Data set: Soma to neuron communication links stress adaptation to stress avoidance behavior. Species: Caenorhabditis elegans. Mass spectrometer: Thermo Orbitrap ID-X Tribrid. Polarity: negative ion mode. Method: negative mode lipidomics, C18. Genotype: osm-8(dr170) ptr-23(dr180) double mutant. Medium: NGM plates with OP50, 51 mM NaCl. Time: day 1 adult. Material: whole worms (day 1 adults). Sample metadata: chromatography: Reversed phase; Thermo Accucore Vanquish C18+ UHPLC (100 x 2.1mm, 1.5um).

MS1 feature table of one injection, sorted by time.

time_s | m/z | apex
486 | 545.3331 | 5.0e4
486 | 455.3011 | 4.8e4
486 | 467.3375 | 4.6e4
488 | 439.3790 | 3.5e5
488 | 906.5466 | 2.7e5
488 | 417.1764 | 1.1e5
488 | 543.2807 | 6.8e4
488 | 381.3007 | 4.7e4
488 | 575.2706 | 4.4e4
489 | 734.4756 | 2.1e5
489 | 483.3324 | 5.9e4
489 | 309.1343 | 5.5e4
489 | 404.2003 | 5.4e4
489 | 258.1427 | 4.7e4
489 | 565.2864 | 4.5e4
491 | 784.4914 | 3.1e5
491 | 393.2983 | 3.1e5
492 | 714.5072 | 8.5e4
492 | 763.5598 | 8.2e4
492 | 894.5467 | 7.2e4
494 | 339.2174 | 4.6e4
495 | 777.4704 | 2.8e5
495 | 519.4028 | 6.2e4
497 | 840.5657 | 4.0e5
497 | 439.4153 | 2.4e5
497 | 722.4759 | 1.1e5
497 | 780.5174 | 5.5e4
497 | 895.5314 | 5.0e4
497 | 425.3634 | 4.5e4
498 | 821.5890 | 2.9e5
498 | 920.5624 | 1.8e5
498 | 766.5017 | 6.6e4
498 | 314.0098 | 5.7e4
500 | 759.5984 | 1.7e5
500 | 882.5466 | 6.9e4
500 | 841.5344 | 4.8e4
501 | 778.5021 | 2.3e5
501 | 659.5253 | 1.0e5
501 | 759.4977 | 5.7e4
503 | 788.5226 | 2.1e5
